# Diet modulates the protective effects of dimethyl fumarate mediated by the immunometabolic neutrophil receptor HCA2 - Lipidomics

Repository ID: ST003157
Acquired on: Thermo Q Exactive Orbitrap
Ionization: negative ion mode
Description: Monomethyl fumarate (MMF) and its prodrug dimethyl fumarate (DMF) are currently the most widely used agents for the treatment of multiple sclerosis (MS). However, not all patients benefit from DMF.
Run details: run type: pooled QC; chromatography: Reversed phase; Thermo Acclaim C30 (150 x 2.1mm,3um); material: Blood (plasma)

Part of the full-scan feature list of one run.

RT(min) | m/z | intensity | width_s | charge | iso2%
14.66 | 1016.729 | 2.8e5 | 13 | - | -
14.66 | 1144.533 | 2.3e5 | 13 | - | -
14.66 | 970.723 | 1.4e5 | 13 | - | -
14.66 | 758.609 | 9.9e4 | 19 | 1 | -
14.66 | 1022.595 | 7.6e4 | 13 | - | -
14.66 | 955.610 | 5.1e4 | 13 | - | -
14.66 | 824.472 | 4.7e4 | 74 | - | -
14.66 | 429.152 | 4.3e4 | 80 | - | -
14.70 | 1401.578 | 1.8e5 | 9 | - | -
14.76 | 1197.612 | 6.4e5 | 29 | 1 | 28
14.76 | 824.663 | 5.3e5 | 15 | 1 | -
14.76 | 983.620 | 3.9e5 | 23 | - | -
14.76 | 1265.600 | 3.8e5 | 29 | 1 | -
14.76 | 2079.275 | 3.4e5 | 16 | - | -
14.76 | 936.630 | 2.9e5 | 22 | 1 | -
14.76 | 842.630 | 2.7e5 | 15 | - | -
14.76 | 1143.639 | 2.5e5 | 20 | - | -
14.76 | 1119.596 | 1.4e5 | 23 | - | -
14.76 | 1211.631 | 1.4e5 | 23 | - | -
14.80 | 1942.298 | 8.4e5 | 16 | 1 | 64
14.80 | 1591.250 | 7.9e5 | 12 | 1 | 50
14.80 | 2618.984 | 7.7e5 | 13 | 1 | -
14.80 | 857.607 | 7.7e5 | 16 | - | -
14.80 | 915.635 | 6.4e5 | 23 | 1 | 41
14.80 | 2686.977 | 5.1e5 | 13 | 1 | -
14.80 | 1007.664 | 4.4e5 | 20 | 1 | -
14.80 | 2010.286 | 4.4e5 | 20 | 1 | 76
14.80 | 704.562 | 3.7e5 | 12 | 1 | -
14.80 | 901.705 | 3.4e5 | 20 | 1 | -
14.80 | 798.598 | 3.0e5 | 12 | - | -
14.80 | 1075.656 | 2.9e5 | 23 | 1 | -
14.80 | 1002.605 | 2.7e5 | 16 | - | -
14.80 | 1661.332 | 2.7e5 | 13 | 1 | -
14.80 | 1051.610 | 2.5e5 | 23 | - | -
14.80 | 872.640 | 2.5e5 | 19 | 1 | -
14.80 | 942.654 | 2.5e5 | 23 | 1 | -
14.80 | 1010.638 | 2.3e5 | 23 | - | -
14.80 | 1824.300 | 2.2e5 | 30 | - | -
14.80 | 1752.351 | 2.2e5 | 13 | 1 | -
14.80 | 1728.320 | 2.1e5 | 16 | 1 | -
14.80 | 1055.622 | 2.0e5 | 16 | - | -
14.80 | 1796.301 | 2.0e5 | 13 | - | -
14.80 | 1685.366 | 1.7e5 | 13 | - | -
14.80 | 1123.610 | 1.6e5 | 16 | - | -
14.80 | 1821.342 | 1.5e5 | 13 | - | -
14.85 | 2295.570 | 9.3e5 | 14 | 1 | 108
14.85 | 1204.787 | 7.3e5 | 10 | - | -
14.85 | 960.705 | 6.6e5 | 13 | - | -
14.85 | 874.667 | 6.4e5 | 20 | 1 | -
14.85 | 1003.606 | 6.3e5 | 20 | 1 | 26
14.85 | 1205.288 | 5.1e5 | 14 | - | -
14.85 | 920.676 | 4.7e5 | 20 | 1 | -
14.85 | 650.610 | 3.8e5 | 14 | - | -
14.85 | 2363.556 | 3.1e5 | 14 | 1 | -
14.85 | 293.176 | 3.0e5 | 33 | - | -
14.85 | 987.634 | 2.7e5 | 20 | - | -
14.85 | 1071.592 | 2.6e5 | 23 | 1 | -
14.85 | 802.563 | 2.3e5 | 96 | - | -
14.85 | 1017.621 | 2.1e5 | 13 | - | -
14.85 | 1524.915 | 2.0e5 | 13 | - | -
14.85 | 1139.580 | 2.0e5 | 23 | - | -
14.85 | 1755.327 | 1.6e5 | 13 | - | -
14.85 | 1105.856 | 1.6e5 | 19 | - | -
14.85 | 2745.917 | 1.3e5 | 23 | - | -
14.85 | 1070.590 | 1.1e5 | 16 | - | -
14.91 | 1238.778 | 5.7e5 | 14 | - | -
14.91 | 794.650 | 5.3e5 | 14 | - | -
14.91 | 1618.878 | 5.3e5 | 14 | 1 | 37
14.91 | 798.566 | 3.9e5 | 23 | - | -
14.91 | 1239.280 | 3.1e5 | 14 | - | -
14.91 | 696.615 | 2.3e5 | 14 | - | -
14.91 | 909.646 | 1.6e5 | 20 | - | -
14.91 | 788.619 | 1.5e5 | 19 | - | -
14.91 | 1146.614 | 7.9e4 | 23 | - | -
14.97 | 664.590 | 9.4e5 | 14 | 1 | -
14.97 | 618.584 | 6.4e5 | 14 | - | -
14.97 | 362.167 | 1.1e5 | 38 | - | -
15.03 | 928.628 | 5.4e5 | 33 | 1 | -
15.03 | 774.603 | 5.3e5 | 18 | 1 | -
15.03 | 886.655 | 4.5e5 | 21 | - | -
15.03 | 800.618 | 3.7e5 | 31 | 1 | -
15.03 | 1848.297 | 3.5e5 | 13 | 1 | -
15.03 | 992.714 | 3.2e5 | 14 | - | -
15.03 | 996.616 | 2.8e5 | 29 | - | -
15.03 | 1647.304 | 2.6e5 | 26 | 1 | -
15.03 | 670.600 | 2.4e5 | 10 | - | -
15.03 | 864.614 | 2.4e5 | 21 | - | -
15.03 | 984.626 | 2.0e5 | 35 | 1 | -
15.03 | 1716.291 | 1.8e5 | 18 | - | -
15.03 | 803.566 | 1.0e5 | 68 | - | -
15.08 | 1618.322 | 8.1e5 | 13 | 1 | 49
15.08 | 1644.339 | 7.7e5 | 13 | 1 | 71
15.08 | 592.568 | 6.1e5 | 13 | 1 | -
15.08 | 902.612 | 6.0e5 | 18 | 1 | -
15.08 | 1712.325 | 5.9e5 | 13 | 1 | 57
15.08 | 1686.310 | 5.7e5 | 13 | 1 | 53
15.08 | 1780.312 | 4.9e5 | 13 | 1 | -
15.08 | 1279.826 | 4.7e5 | 13 | 1 | -
15.08 | 863.687 | 3.9e5 | 13 | - | -
15.08 | 769.624 | 3.5e5 | 10 | - | -
15.08 | 913.668 | 3.5e5 | 13 | 1 | -
15.08 | 1822.284 | 3.1e5 | 13 | 1 | -
15.08 | 889.621 | 2.7e5 | 18 | - | -
15.08 | 681.619 | 2.2e5 | 13 | - | -
15.08 | 822.637 | 2.0e5 | 16 | - | -
15.08 | 1049.641 | 2.0e5 | 13 | - | -
15.08 | 823.632 | 1.9e5 | 13 | - | -
15.08 | 1025.591 | 1.8e5 | 34 | 1 | 53
15.08 | 1916.288 | 1.8e5 | 19 | 1 | -
15.08 | 1052.612 | 1.7e5 | 37 | 1 | -
15.08 | 981.653 | 1.5e5 | 16 | 1 | -
15.08 | 1783.274 | 1.5e5 | 17 | 1 | -
15.08 | 1120.599 | 1.5e5 | 35 | - | -
15.08 | 1093.580 | 1.5e5 | 21 | 1 | -
15.08 | 1038.586 | 1.4e5 | 17 | 1 | -
15.08 | 1984.274 | 1.3e5 | 19 | 1 | -
15.08 | 961.620 | 1.1e5 | 18 | - | -
15.08 | 2053.254 | 1.1e5 | 18 | - | -
15.08 | 1106.573 | 1.0e5 | 23 | - | -
15.08 | 1851.266 | 9.7e4 | 19 | - | -
15.08 | 1229.555 | 9.5e4 | 18 | - | -
15.08 | 1188.586 | 9.4e4 | 20 | - | -
15.08 | 2095.227 | 8.0e4 | 13 | - | -
15.08 | 2120.230 | 7.1e4 | 18 | - | -
15.14 | 916.568 | 6.4e5 | 16 | 1 | 20
15.14 | 876.681 | 6.3e5 | 13 | - | -
15.14 | 1171.598 | 5.8e5 | 18 | 1 | 20
15.14 | 984.556 | 3.6e5 | 13 | 1 | -
15.14 | 1239.585 | 3.5e5 | 20 | 1 | 18
15.14 | 1754.296 | 3.5e5 | 13 | 1 | -
15.14 | 822.566 | 3.4e5 | 13 | 1 | -
15.14 | 1567.251 | 3.1e5 | 13 | 1 | -
15.14 | 680.621 | 2.8e5 | 27 | - | -
15.14 | 1052.544 | 2.6e5 | 10 | 1 | -
15.14 | 1891.273 | 2.6e5 | 13 | - | -
15.14 | 957.608 | 2.2e5 | 21 | 1 | -
15.14 | 1045.577 | 1.7e5 | 18 | 1 | -
15.14 | 1117.627 | 1.6e5 | 16 | 1 | -
15.14 | 1958.254 | 1.5e5 | 13 | 1 | -
15.14 | 1113.564 | 1.5e5 | 18 | - | -
15.14 | 944.666 | 1.4e5 | 10 | - | -
15.14 | 2026.243 | 1.2e5 | 18 | - | -
15.14 | 999.572 | 1.2e5 | 16 | - | -
15.14 | 1188.517 | 1.1e5 | 13 | - | -
15.14 | 1249.538 | 7.5e4 | 15 | - | -
15.14 | 1186.617 | 5.1e4 | 19 | - | -
15.14 | 668.518 | 5.1e4 | 47 | - | -
15.20 | 883.693 | 3.3e5 | 22 | 1 | 22
15.20 | 1709.325 | 2.7e5 | 11 | 1 | -
15.20 | 1307.574 | 2.3e5 | 22 | 1 | -
15.20 | 976.584 | 2.0e5 | 15 | 1 | 75
15.20 | 804.578 | 1.7e5 | 19 | 1 | -
15.20 | 1375.561 | 1.7e5 | 19 | 1 | -
15.20 | 938.784 | 1.7e5 | 11 | - | -
15.20 | 997.618 | 1.6e5 | 25 | - | -
15.20 | 1120.530 | 1.4e5 | 13 | - | -
15.20 | 808.503 | 1.1e5 | 11 | - | -
15.20 | 1181.552 | 1.1e5 | 20 | - | -
15.20 | 1253.601 | 9.2e4 | 17 | - | -
15.20 | 1511.537 | 7.3e4 | 15 | - | -
15.25 | 990.650 | 9.3e5 | 13 | 1 | 16
15.25 | 1102.852 | 8.9e5 | 11 | 1 | 31
15.25 | 898.701 | 8.7e5 | 11 | - | -
15.25 | 936.674 | 5.2e5 | 13 | 1 | 26
15.25 | 868.690 | 5.1e5 | 13 | 1 | -
15.25 | 936.613 | 4.9e5 | 11 | - | -
15.25 | 680.577 | 4.3e5 | 11 | 1 | 31
15.25 | 707.596 | 4.1e5 | 11 | 1 | -
15.25 | 1641.337 | 3.8e5 | 11 | 1 | 60
15.25 | 1058.637 | 2.6e5 | 10 | 1 | -
15.25 | 1777.311 | 2.6e5 | 11 | 1 | -
15.25 | 912.634 | 2.5e5 | 17 | - | -
15.25 | 908.595 | 1.9e5 | 13 | - | -
15.25 | 1846.300 | 1.8e5 | 11 | - | -
15.25 | 974.570 | 1.7e5 | 8 | - | -
15.25 | 1732.334 | 1.6e5 | 8 | 1 | -
15.25 | 896.682 | 1.6e5 | 18 | 1 | -
15.25 | 855.594 | 1.4e5 | 20 | - | -
15.25 | 784.622 | 1.3e5 | 13 | 1 | -
15.25 | 1126.625 | 1.2e5 | 10 | 1 | -
15.25 | 1004.663 | 1.1e5 | 12 | 1 | -
15.25 | 1044.574 | 1.0e5 | 11 | - | -
15.25 | 1443.547 | 9.8e4 | 19 | 1 | -
15.25 | 2049.249 | 9.5e4 | 17 | - | -
15.25 | 1048.609 | 8.9e4 | 15 | - | -
15.25 | 1161.569 | 8.1e4 | 22 | - | -
15.25 | 914.633 | 7.8e4 | 17 | - | -
15.29 | 1239.833 | 3.1e5 | 12 | 1 | 40
15.29 | 772.588 | 2.4e5 | 24 | 1 | -
15.29 | 1193.827 | 1.8e5 | 9 | 1 | -
15.29 | 1064.603 | 1.6e5 | 25 | 1 | -
15.29 | 691.569 | 1.5e5 | 9 | - | -
15.29 | 654.605 | 1.4e5 | 12 | - | -
15.29 | 980.622 | 1.3e5 | 19 | - | -
15.29 | 1132.590 | 1.1e5 | 24 | 1 | -
15.29 | 1307.820 | 7.5e4 | 9 | - | -
15.29 | 1268.564 | 5.4e4 | 9 | - | -
15.32 | 746.573 | 1.1e5 | 11 | - | -
15.32 | 1200.579 | 7.7e4 | 21 | - | -
15.32 | 1324.564 | 5.5e4 | 42 | - | -
15.36 | 776.563 | 2.3e5 | 11 | 1 | -
15.36 | 832.612 | 2.3e5 | 68 | - | -
15.36 | 994.730 | 1.7e5 | 11 | 1 | -
15.40 | 1496.923 | 3.6e5 | 15 | - | -
15.40 | 794.609 | 1.2e5 | 13 | 1 | -
15.40 | 726.627 | 1.2e5 | 24 | 1 | -
15.40 | 940.572 | 1.1e5 | 11 | - | -
15.40 | 1164.519 | 1.1e5 | 13 | - | -
15.40 | 943.644 | 8.6e4 | 13 | - | -
15.40 | 888.615 | 7.2e4 | 11 | - | -
15.40 | 1008.556 | 6.7e4 | 15 | - | -
15.40 | 968.586 | 3.3e4 | 31 | - | -
15.43 | 804.595 | 8.7e5 | 13 | 1 | -
15.43 | 824.581 | 7.9e5 | 13 | 1 | -
15.43 | 964.634 | 5.9e5 | 11 | 1 | -
15.43 | 872.689 | 4.9e5 | 8 | 1 | -
15.43 | 664.591 | 4.8e5 | 11 | 1 | -
15.43 | 618.585 | 4.4e5 | 11 | 1 | -
15.43 | 1076.837 | 4.0e5 | 11 | 1 | -
15.43 | 968.714 | 3.9e5 | 11 | 1 | -
15.43 | 892.568 | 3.9e5 | 13 | 1 | -
15.43 | 910.598 | 3.2e5 | 11 | 1 | 70
15.43 | 1484.920 | 3.1e5 | 13 | 1 | 37
15.43 | 842.675 | 3.1e5 | 11 | 1 | -
15.43 | 960.557 | 3.1e5 | 13 | 1 | -
15.43 | 946.556 | 2.8e5 | 11 | - | -
15.43 | 944.559 | 2.5e5 | 11 | 1 | -
15.43 | 1028.546 | 2.1e5 | 13 | 1 | -
15.43 | 872.584 | 2.1e5 | 11 | 1 | -
15.43 | 1032.622 | 2.0e5 | 13 | 1 | -
15.43 | 978.646 | 1.6e5 | 15 | 1 | -
15.43 | 1096.532 | 1.4e5 | 11 | 1 | -
15.43 | 620.600 | 1.3e5 | 15 | 1 | -
15.43 | 1036.702 | 1.2e5 | 11 | - | -
15.43 | 950.567 | 1.2e5 | 13 | - | -
15.43 | 882.581 | 1.0e5 | 15 | 1 | -
15.43 | 654.561 | 9.5e4 | 11 | - | -
15.43 | 886.617 | 8.4e4 | 8 | - | -
15.43 | 1232.505 | 7.9e4 | 11 | - | -
15.43 | 814.554 | 6.9e4 | 11 | - | -
15.43 | 500.786 | 6.1e4 | 27 | - | -
15.43 | 1114.622 | 5.9e4 | 13 | - | -
15.43 | 514.801 | 4.4e4 | 17 | - | -
15.48 | 814.680 | 7.9e5 | 13 | 1 | 15
15.48 | 910.658 | 6.7e5 | 17 | 1 | -
15.48 | 750.547 | 4.1e5 | 13 | 1 | -
15.48 | 866.630 | 2.9e5 | 15 | 1 | -
15.48 | 891.633 | 9.3e4 | 16 | - | -
15.48 | 1046.635 | 8.0e4 | 15 | 1 | -
15.48 | 880.691 | 7.9e4 | 11 | - | -
15.48 | 1350.574 | 5.4e4 | 16 | - | -
15.48 | 1411.536 | 3.6e4 | 13 | - | -
15.48 | 687.429 | 3.5e4 | 25 | - | -
15.54 | 1003.608 | 1.1e5 | 14 | - | -
15.54 | 1139.583 | 8.1e4 | 16 | 1 | -
15.54 | 851.661 | 7.3e4 | 11 | - | -
15.54 | 1671.358 | 7.2e4 | 11 | 1 | -
15.54 | 1071.595 | 7.1e4 | 18 | 1 | -
15.54 | 1146.614 | 7.0e4 | 24 | - | -
15.54 | 934.617 | 6.1e4 | 13 | - | -
15.54 | 852.654 | 6.1e4 | 16 | - | -
15.54 | 1875.317 | 6.0e4 | 10 | 1 | -
15.54 | 1807.334 | 5.3e4 | 11 | 1 | -
15.54 | 1070.594 | 4.9e4 | 10 | - | -
15.54 | 1275.558 | 4.8e4 | 16 | - | -
15.58 | 1061.641 | 8.2e5 | 18 | 1 | 41
15.58 | 994.657 | 6.7e5 | 18 | 1 | -
15.58 | 1197.616 | 4.4e5 | 18 | 1 | 42
15.58 | 1265.602 | 3.9e5 | 16 | 1 | 38
15.58 | 1130.631 | 3.6e5 | 20 | 1 | -
15.58 | 1333.590 | 2.5e5 | 16 | 1 | 42
15.58 | 894.663 | 2.3e5 | 23 | 1 | -
15.58 | 814.600 | 1.9e5 | 14 | 1 | -
15.58 | 1401.578 | 1.6e5 | 20 | 1 | 56
15.58 | 1469.565 | 1.5e5 | 16 | 1 | -
15.58 | 1051.611 | 1.2e5 | 18 | - | -
15.58 | 1161.739 | 1.2e5 | 18 | 1 | -
15.58 | 1187.586 | 1.1e5 | 18 | 1 | 60
15.58 | 1211.633 | 8.9e4 | 33 | 1 | 47
15.58 | 666.606 | 8.5e4 | 7 | - | -
15.58 | 1537.555 | 8.2e4 | 22 | 1 | -
15.58 | 1078.627 | 8.0e4 | 23 | 1 | -
15.58 | 1255.574 | 7.5e4 | 14 | - | -
15.58 | 1943.305 | 6.9e4 | 7 | 1 | -
15.58 | 1483.584 | 6.8e4 | 21 | - | -
15.58 | 1605.541 | 6.7e4 | 22 | 1 | 48
15.58 | 1739.346 | 6.5e4 | 11 | 1 | -
15.58 | 1323.560 | 6.4e4 | 18 | - | -
15.58 | 1214.602 | 5.6e4 | 26 | 1 | -
15.58 | 841.618 | 5.6e4 | 13 | - | -
15.58 | 1123.612 | 5.6e4 | 13 | - | -
15.58 | 908.678 | 5.4e4 | 18 | - | -
15.58 | 1391.548 | 4.7e4 | 25 | - | -
15.58 | 1207.572 | 4.5e4 | 22 | - | -
15.58 | 1191.599 | 4.3e4 | 11 | - | -
15.58 | 987.636 | 4.0e4 | 11 | - | -
15.58 | 1282.586 | 3.7e4 | 21 | 1 | -
15.58 | 1472.584 | 3.5e4 | 15 | - | -
15.61 | 1347.608 | 7.9e4 | 35 | 1 | -
15.61 | 1325.566 | 5.7e4 | 15 | - | -
15.61 | 1257.577 | 5.3e4 | 27 | - | -
15.61 | 1551.568 | 5.2e4 | 24 | - | -
15.61 | 1055.623 | 4.4e4 | 16 | - | -
15.61 | 962.650 | 4.1e4 | 15 | - | -
15.61 | 892.457 | 3.3e4 | 20 | - | -
15.61 | 565.128 | 3.3e4 | 64 | - | -
15.65 | 1187.753 | 6.1e4 | 27 | 1 | -
15.65 | 944.676 | 5.8e4 | 15 | - | -
15.65 | 366.870 | 4.3e4 | 21 | - | -
15.65 | 668.623 | 3.9e4 | 18 | - | -
15.65 | 852.577 | 3.7e4 | 62 | - | -
15.65 | 1011.645 | 3.5e4 | 18 | - | -
15.65 | 666.843 | 3.4e4 | 33 | - | -
15.65 | 1145.655 | 3.3e4 | 21 | - | -
15.67 | 1564.911 | 2.1e5 | 10 | 1 | 31
15.67 | 640.591 | 1.3e5 | 12 | 1 | -
15.67 | 792.596 | 1.1e5 | 10 | 1 | -
15.67 | 1383.876 | 1.1e5 | 12 | 1 | 40
15.67 | 594.585 | 8.0e4 | 12 | 1 | -
15.67 | 1632.894 | 7.5e4 | 10 | - | -
15.67 | 630.563 | 4.6e4 | 10 | - | -
15.67 | 802.487 | 4.0e4 | 32 | - | -
15.67 | 1701.888 | 3.4e4 | 7 | - | -
15.70 | 1451.863 | 7.3e4 | 10 | 1 | -
15.70 | 842.631 | 7.1e4 | 14 | - | -
15.70 | 822.604 | 5.3e4 | 8 | - | -
15.70 | 352.854 | 5.2e4 | 33 | - | -
15.70 | 932.602 | 3.8e4 | 9 | - | -
15.73 | 700.605 | 9.2e5 | 11 | - | -
15.73 | 806.610 | 8.4e5 | 23 | 1 | -
15.73 | 727.624 | 4.2e5 | 11 | 1 | -
15.73 | 864.615 | 2.0e5 | 13 | 1 | -
15.73 | 874.598 | 1.7e5 | 20 | 1 | 25
15.73 | 778.621 | 1.7e5 | 11 | 1 | -
15.73 | 703.607 | 1.4e5 | 17 | - | -
15.73 | 828.531 | 9.7e4 | 11 | 1 | -
15.73 | 1279.620 | 9.3e4 | 31 | 1 | -
15.73 | 826.532 | 7.7e4 | 11 | - | -
15.73 | 1010.574 | 7.7e4 | 20 | - | -
15.73 | 754.660 | 7.0e4 | 11 | - | -
15.73 | 958.812 | 6.8e4 | 9 | - | -
15.73 | 794.571 | 6.2e4 | 13 | - | -
15.73 | 1415.597 | 5.8e4 | 33 | 1 | -
15.73 | 824.616 | 4.9e4 | 9 | - | -
15.73 | 724.649 | 3.8e4 | 11 | - | -
15.73 | 1091.625 | 3.7e4 | 16 | - | -
15.78 | 886.658 | 8.2e5 | 18 | 1 | 16
15.78 | 782.610 | 7.7e5 | 13 | 1 | 12
15.78 | 833.679 | 6.8e5 | 15 | 1 | 13
15.78 | 939.684 | 3.4e5 | 18 | 1 | 18
15.78 | 1036.756 | 3.1e5 | 11 | 1 | 17
15.78 | 752.563 | 2.7e5 | 11 | 1 | -
15.78 | 637.592 | 2.4e5 | 11 | - | -
15.78 | 1007.671 | 1.9e5 | 16 | 1 | 21
15.78 | 901.666 | 1.6e5 | 17 | 1 | -
15.78 | 811.673 | 1.5e5 | 13 | - | -
15.78 | 850.598 | 1.5e5 | 13 | 1 | -
15.78 | 1075.658 | 1.4e5 | 31 | 1 | -
15.78 | 922.660 | 1.4e5 | 11 | 1 | -
15.78 | 970.731 | 1.3e5 | 11 | 1 | -
15.78 | 954.646 | 1.3e5 | 18 | 1 | -
15.78 | 726.548 | 1.2e5 | 11 | 1 | -
15.78 | 591.586 | 1.2e5 | 9 | 1 | -
15.78 | 1143.646 | 1.1e5 | 31 | 1 | -
15.78 | 773.655 | 1.0e5 | 17 | 1 | -
15.78 | 1022.634 | 8.5e4 | 17 | 1 | -
15.78 | 1039.725 | 8.3e4 | 9 | 1 | -
15.78 | 654.583 | 6.9e4 | 9 | - | -
15.78 | 1037.642 | 6.6e4 | 13 | 1 | -
15.78 | 944.717 | 6.5e4 | 11 | - | -
15.78 | 986.575 | 6.5e4 | 13 | - | -
15.78 | 627.562 | 5.5e4 | 11 | - | -
15.78 | 1105.628 | 4.9e4 | 11 | - | -
15.78 | 1158.608 | 4.3e4 | 16 | - | -
15.78 | 1038.717 | 4.3e4 | 9 | - | -
15.78 | 826.637 | 4.0e4 | 15 | - | -
15.81 | 854.677 | 9.2e5 | 13 | 1 | -
15.81 | 678.608 | 4.6e5 | 11 | 1 | 12
15.81 | 812.666 | 4.0e5 | 13 | 1 | -
15.81 | 808.671 | 3.6e5 | 13 | 1 | -
15.81 | 632.601 | 3.5e5 | 11 | 1 | -
15.81 | 668.579 | 1.4e5 | 11 | - | -
15.81 | 695.598 | 1.2e5 | 11 | 1 | -
15.81 | 1104.743 | 9.9e4 | 11 | 1 | -
15.81 | 744.595 | 9.8e4 | 13 | 1 | -
15.81 | 990.750 | 9.5e4 | 11 | 1 | -
15.81 | 892.647 | 8.9e4 | 18 | - | -
15.81 | 918.588 | 7.7e4 | 11 | 1 | -
15.81 | 969.654 | 7.6e4 | 17 | 1 | -
15.81 | 885.713 | 7.4e4 | 13 | 1 | -
15.81 | 1054.562 | 4.5e4 | 11 | - | -
15.85 | 856.626 | 1.9e5 | 10 | 1 | -
15.85 | 918.664 | 6.1e4 | 13 | 1 | -
15.85 | 924.616 | 4.9e4 | 8 | - | -
15.85 | 875.658 | 4.9e4 | 24 | - | -
15.85 | 640.537 | 3.9e4 | 8 | - | -
15.85 | 850.644 | 3.6e4 | 10 | - | -
15.88 | 701.608 | 6.8e5 | 18 | 1 | -
15.88 | 816.616 | 4.6e5 | 13 | 1 | -
15.88 | 884.603 | 9.3e4 | 10 | 1 | -
